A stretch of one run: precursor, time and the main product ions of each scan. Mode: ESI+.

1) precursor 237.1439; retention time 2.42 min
strong (>30%): 130.040
medium (5-30%): 123.067 131.044 158.039 175.070 237.144
weak (<5%): 81.040 84.050 91.026 95.032 107.022 110.044 112.963 124.064 130.978 132.025 148.065 174.072 176.058

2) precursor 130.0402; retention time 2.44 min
strong (>30%): 77.008 103.027 130.040
medium (5-30%): 95.021 105.017 128.024
weak (<5%): 74.992 78.010 84.050 91.025 102.020 104.029

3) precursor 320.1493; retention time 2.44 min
strong (>30%): 70.033 127.061 263.126
medium (5-30%): 84.050 86.069 110.043 120.055 128.047 129.077 130.040 130.061 136.052 155.059 166.064 234.094
weak (<5%): 71.036 72.051 84.014 102.026 116.044 117.045 143.094 156.054 213.018 231.026 264.128 272.112 290.123

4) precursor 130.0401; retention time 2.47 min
strong (>30%): 103.026 130.040
medium (5-30%): 77.008 95.020 102.018 104.029 105.017 128.023
weak (<5%): 78.010 91.025 106.020

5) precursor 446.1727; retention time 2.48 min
strong (>30%): 257.089 282.086
medium (5-30%): 258.091 283.089 446.172
weak (<5%): 70.033 86.066 116.045 129.077 136.052 229.093 254.088 259.095 293.101 299.113

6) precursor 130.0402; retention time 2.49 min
strong (>30%): 103.027 130.040
medium (5-30%): 77.008 95.022 102.018 104.029 105.017 128.026
weak (<5%): 78.011 96.026

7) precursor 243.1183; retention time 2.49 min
strong (>30%): 84.014 86.066
medium (5-30%): 84.998 85.016 91.027 110.045 116.047 129.045 130.046 131.055 132.077 180.061 182.061 185.088 197.091
weak (<5%): 84.050 105.005 105.041 128.038 141.043 152.083 154.046 162.071 170.075 183.071 186.084 216.084 227.073

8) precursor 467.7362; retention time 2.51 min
strong (>30%): 86.066 110.044 127.062 129.077 155.059 172.049 252.119 281.147 309.144 380.195 408.193
medium (5-30%): 70.033 106.022 116.043 127.025 136.050 209.119 212.084 219.116 229.139 235.103 310.142 323.195 351.192 363.171 394.237 401.213 409.194

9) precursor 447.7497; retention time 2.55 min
strong (>30%): 70.033 86.066 102.027 116.045 120.054 129.077 136.052 169.110 185.072 186.067 187.088 197.111 201.104 203.080 215.121 217.062 243.119 244.111 257.087 278.155 326.682 327.183 446.170
medium (5-30%): 110.044 130.038 157.111 263.125 282.086

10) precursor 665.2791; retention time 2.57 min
strong (>30%): 199.089 226.139 227.086 267.119 328.138 475.216 493.226
medium (5-30%): 70.032 116.044 129.078 166.063 171.090 201.103 213.073 228.090 229.105 229.139 231.081 243.117 244.112 270.095 284.150 341.212 399.143 500.197 504.270 504.759 622.030

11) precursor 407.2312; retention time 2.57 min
strong (>30%): 86.066 110.044 120.055 164.085 210.093 212.111 230.123 323.185
medium (5-30%): 70.033 84.051 128.083 129.077 130.024 130.040 132.056 159.070 168.081 169.113 175.100 183.131 194.101 195.070 196.114 272.157 324.119 324.191 353.194 371.205

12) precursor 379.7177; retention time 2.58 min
strong (>30%): 243.072 377.137
medium (5-30%): 70.033 84.051 86.067 110.043 116.045 120.055 129.078 155.060 172.067 177.129 244.075 286.189 322.183 322.688 331.187 359.126 378.141 379.718
weak (<5%): 127.062 136.051 167.061 187.085 200.060 216.059 286.692 378.195

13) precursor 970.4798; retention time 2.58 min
strong (>30%): 613.320 970.478
medium (5-30%): 229.104 294.169 365.211 377.138 399.119 466.260 595.312 614.319 615.332 651.336 652.334 722.375 723.375 724.365 823.425
weak (<5%): 215.124 227.089 266.169 356.136 358.152 366.126 406.208 455.206 596.306 742.366 952.459

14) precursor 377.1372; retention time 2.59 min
strong (>30%): 243.072 377.137
medium (5-30%): 172.066 198.048 200.063 216.059 244.075
weak (<5%): 120.055 173.069 359.128 375.126

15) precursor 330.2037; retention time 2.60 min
strong (>30%): 70.033 86.065 129.078 183.129 187.088 212.122 226.139 237.118 254.146
medium (5-30%): 84.051 110.044 112.060 113.044 115.061 116.045 120.054 130.040 170.039 184.133 185.083 185.145 194.110 195.094 203.086 211.125 215.123 326.172 328.152

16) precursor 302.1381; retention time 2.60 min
strong (>30%): 132.056 159.070
medium (5-30%): 114.029 116.044 130.040 142.041 144.057 160.073 170.039
weak (<5%): 70.033 117.031 125.045 133.059 171.052 172.055 285.110

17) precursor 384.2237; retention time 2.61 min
strong (>30%): 70.033 120.056 127.062 129.078 155.059 183.130 187.087 230.123 254.148
medium (5-30%): 84.050 86.066 110.042 116.045 130.039 136.051 156.060 185.084 194.103 211.125 212.115 226.138 237.118 244.151 309.169 326.171 327.174 333.197 337.164

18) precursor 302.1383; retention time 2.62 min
strong (>30%): 132.056 159.070
medium (5-30%): 114.029 116.044 130.040 142.042 144.057 160.073 170.039
weak (<5%): 70.033 117.032 125.046 133.060 153.079 172.055 285.110

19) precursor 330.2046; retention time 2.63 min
strong (>30%): 129.078 328.155
medium (5-30%): 70.033 72.048 84.051 86.066 110.044 116.044 120.054 130.044 136.052 146.039 147.089 159.069 170.038 183.091 183.130 185.082 187.087 188.050 217.134 226.138 237.050 237.119 254.145 255.060 265.176 282.148

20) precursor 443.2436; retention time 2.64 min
strong (>30%): 70.033 229.138 230.122 357.170
medium (5-30%): 84.051 86.067 110.045 116.045 120.054 129.077 136.051 164.087 169.076 169.114 170.038 183.130 185.074 187.089 197.109 201.102 212.086 212.110 213.071 215.121 243.121 244.083 358.175 405.194

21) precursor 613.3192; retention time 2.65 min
strong (>30%): 169.113 197.110 215.122 296.183 300.108 371.184 399.180 498.251
medium (5-30%): 70.033 86.066 116.045 129.078 171.094 187.088 192.067 198.113 201.104 217.104 229.103 229.138 257.103 297.186 301.112 305.158 333.151 400.182 499.251 611.351

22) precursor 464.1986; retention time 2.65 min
strong (>30%): 114.029 120.054 129.077 144.057 156.059 159.069 170.039 171.056 240.086 258.098 276.110 285.111 303.124
medium (5-30%): 84.051 86.068 102.028 110.044 116.044 125.046 130.039 136.050 183.070 210.074 243.072 304.126 315.105 321.133 378.146

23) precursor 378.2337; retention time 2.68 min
strong (>30%): 86.067 116.044 120.055 129.078 187.088 226.138 286.138
medium (5-30%): 70.033 72.050 84.014 84.051 110.043 112.060 115.059 130.025 130.039 132.078 136.052 142.063 159.071 166.065 197.108 227.097 243.072 258.142 298.687 299.190 312.682

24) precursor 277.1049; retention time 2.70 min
strong (>30%): 120.055
medium (5-30%): 84.014 84.050 110.044 166.064
weak (<5%): 79.022 86.067 88.010 103.027 105.041 121.059 129.078 130.040 131.025 149.036 186.073

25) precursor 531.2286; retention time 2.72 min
strong (>30%): 86.066 116.043 129.077 136.052 169.113 185.036 187.089 201.103 217.101 229.137 231.045 286.129 516.288
medium (5-30%): 70.033 157.077 166.064 169.076 171.091 185.074 197.112 200.085 203.049 203.084 215.083 229.101 263.123 312.142 456.312

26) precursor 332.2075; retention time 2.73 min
strong (>30%): 86.067 120.055 173.108
medium (5-30%): 70.034 84.014 105.041 110.044 121.058 128.083 129.078 130.041 141.082 146.037 147.088 159.069 171.090 177.080 187.130 188.052
weak (<5%): 84.050 95.031 130.063 132.058 144.056 169.077 174.111 199.086 201.105

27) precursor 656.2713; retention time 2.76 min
strong (>30%): 173.071 251.088 279.084 350.123
medium (5-30%): 86.067 136.052 145.074 155.060 162.000 171.093 187.088 201.105 203.119 208.043 226.103 244.115 252.092 280.090 304.174 351.132 353.209 357.207 433.166 434.166 451.178 452.183 504.206 522.213

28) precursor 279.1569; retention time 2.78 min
strong (>30%): 120.055
medium (5-30%): 84.053 86.066 88.009 103.026 105.042 121.056 130.041 132.057 166.064
weak (<5%): 104.029 107.020 118.038 119.023 129.045 131.028 161.111 165.019 188.124 191.064 194.075 195.075 215.048

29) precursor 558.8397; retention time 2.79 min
strong (>30%): 86.067 169.077 183.131 201.105 226.137 229.103 415.243
medium (5-30%): 70.033 110.045 129.077 141.078 143.094 159.069 169.113 171.091 173.109 189.102 197.108 211.128 215.121 261.127 282.168 300.145 330.192 342.192 415.745 422.237 451.262

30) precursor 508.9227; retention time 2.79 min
strong (>30%): 110.045 129.077 183.092 201.104 229.139 324.120 474.298
medium (5-30%): 70.032 84.014 86.066 102.027 116.043 120.054 136.051 156.055 183.127 185.075 225.078 243.119 251.088 253.078 253.149 278.114 296.126 306.107 361.209 506.240 507.170

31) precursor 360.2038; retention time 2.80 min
strong (>30%): 86.068 201.104
medium (5-30%): 70.032 72.049 84.049 110.043 116.046 120.055 129.076 130.041 132.078 141.079 144.058 146.037 155.093 156.079 167.065 175.097 183.096 199.069 202.109 212.075 215.122 247.118 263.128 278.178 301.047 325.072

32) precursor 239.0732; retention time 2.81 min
strong (>30%): 105.042 239.074
medium (5-30%): 84.050 91.025 110.045 116.026 120.053 130.039 134.074 135.075 144.021 169.074
weak (<5%): 79.023 117.043 121.039 122.031 123.065 130.976 134.035 136.049 140.039 149.079 162.997 163.014 170.056 170.077 196.062 237.185

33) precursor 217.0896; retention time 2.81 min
strong (>30%): 83.019 111.017 155.048 173.061
medium (5-30%): 99.016 101.032 113.033 127.051 129.030 156.053 217.089
weak (<5%): 88.995 105.043 112.020 130.041 137.037 144.020 157.053 174.065

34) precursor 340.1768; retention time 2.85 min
strong (>30%): 70.033 86.067 105.043 116.045 183.093 229.138
medium (5-30%): 72.048 84.016 84.051 87.070 107.024 117.048 120.054 129.077 130.041 132.077 179.062 183.130 197.110 200.045 201.105 202.066 223.065 230.141 235.099 254.145 297.182 338.194

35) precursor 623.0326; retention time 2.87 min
strong (>30%): 540.004 623.032
medium (5-30%): 331.943 351.951 393.963 413.969 415.966 455.982 475.986 477.985 541.003 558.015
weak (<5%): 70.033 129.077 289.932 353.947 457.978 478.984 559.018

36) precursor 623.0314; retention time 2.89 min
strong (>30%): 477.985 540.003 558.013 623.032
medium (5-30%): 86.067 289.930 331.943 351.951 393.963 413.971 415.965 455.983 457.976 475.990 541.006
weak (<5%): 110.044 129.077 136.050 290.918 373.957

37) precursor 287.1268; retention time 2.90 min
strong (>30%): 137.083 285.147
medium (5-30%): 103.027 107.024 135.066 149.084 150.091 155.988 160.969 183.070 193.078 194.085 197.090 209.089 211.105 255.097 256.106 287.126
weak (<5%): 105.042 130.040 138.088 176.076 178.981 212.110 213.085 215.001 215.066 239.138

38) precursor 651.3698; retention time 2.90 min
strong (>30%): 70.033 86.067 110.044 159.069 169.111 183.131 199.090 209.074 211.128 215.121 263.124 306.134 310.201 391.225 536.301
medium (5-30%): 116.044 120.055 129.077 130.028 136.050 197.109 227.087 229.102 229.139 279.119 407.261 518.295 537.312

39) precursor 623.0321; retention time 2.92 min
strong (>30%): 477.985 540.003 623.031
medium (5-30%): 229.139 331.944 393.963 395.959 413.969 415.967 455.983 457.979 475.989 541.005 558.015
weak (<5%): 125.967 136.051 289.929 351.949 373.956 478.983

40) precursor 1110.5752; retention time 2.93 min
strong (>30%): 1110.574
medium (5-30%): 226.138 229.141 263.128 555.310 556.312 652.330 653.340 781.383 854.432 865.406 882.429 1106.580 1107.570
weak (<5%): 145.027 204.068 426.266 451.216 486.269 536.226 553.264 557.314 558.233 571.311 783.469 842.392 864.421 1108.560

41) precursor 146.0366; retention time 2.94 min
strong (>30%): 91.025 117.031 118.039
medium (5-30%): 65.006 90.017 119.042
weak (<5%): 80.964 84.930 89.010 92.026 144.019

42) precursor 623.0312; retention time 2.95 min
strong (>30%): 540.004 623.031
medium (5-30%): 289.930 331.944 351.948 393.962 413.971 415.968 455.983 475.988 477.984 541.005 558.016
weak (<5%): 457.975

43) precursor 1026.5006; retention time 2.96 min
strong (>30%): 1026.498
weak (<5%): 86.066 129.077 140.043 213.069 246.140 257.103 294.169 312.177 326.157 326.201 344.134 370.163 440.248 443.229 493.225 540.248 566.249 584.290 597.278 599.371 632.247 683.354 705.316 852.470 1014.388 1023.381 1023.481

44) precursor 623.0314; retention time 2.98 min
strong (>30%): 477.986 540.004 623.032
medium (5-30%): 331.945 393.964 413.971 415.969 455.983 457.981 475.988 541.007 558.016
weak (<5%): 289.931 290.916 329.949 351.950 478.986

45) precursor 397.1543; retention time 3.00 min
strong (>30%): 136.038
medium (5-30%): 130.040 137.040 148.039 268.090
weak (<5%): 131.044

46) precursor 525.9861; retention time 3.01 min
strong (>30%): 129.077 143.094 171.090 215.119 229.138 242.135 300.142
medium (5-30%): 70.033 86.067 110.043 116.044 136.052 159.069 183.129 189.102 197.112 201.106 211.124 226.135 230.138 265.060 283.073 301.084 358.196 413.236 455.193 523.265 524.284

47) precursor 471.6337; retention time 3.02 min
strong (>30%): 70.034 183.129 211.126 229.138
medium (5-30%): 84.051 86.067 112.061 116.045 120.054 129.077 130.025 132.076 147.055 159.071 184.132 185.108 197.111 212.127 215.124 226.140 230.142 243.118 243.154 254.144 301.161 324.218 431.260 469.244

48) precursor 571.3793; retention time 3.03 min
strong (>30%): 86.067 270.168 369.241
medium (5-30%): 129.078 157.075 185.145 203.121 213.142 225.143 242.171 271.171 341.245 370.241 482.329
weak (<5%): 70.034 72.049 110.043 120.055 159.065 183.129 186.147 201.104 211.124 214.145 229.138 233.149 302.195 383.259

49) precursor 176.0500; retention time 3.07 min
strong (>30%): 130.041
medium (5-30%): 103.029 105.044 117.031
weak (<5%): 98.976

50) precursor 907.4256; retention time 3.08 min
strong (>30%): 256.130 284.126 397.216 597.300 707.341
medium (5-30%): 70.034 125.045 201.066 263.122 277.141 285.129 298.128 301.157 342.133 369.218 398.220 424.202 456.217 484.216 485.215 493.191 560.290 569.307 598.303 708.342 760.373 761.374 907.424

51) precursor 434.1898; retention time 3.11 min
strong (>30%): 159.062
medium (5-30%): 75.991 84.014 99.052 109.074 115.989 120.055 127.086 130.038 143.988 160.065 162.000 179.028 202.108 233.043 287.129 359.152
weak (<5%): 84.052 86.067 128.089 129.040 129.078 142.007 161.057 184.093 187.033 245.044 288.134

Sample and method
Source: Coprinopsis atramentaria
MS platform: impact HD
Material: mushroom fruiting body tissue
Extract: methanol
Setting: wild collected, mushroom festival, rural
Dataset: Mount Pisgah Mushrooms 2019 Samples
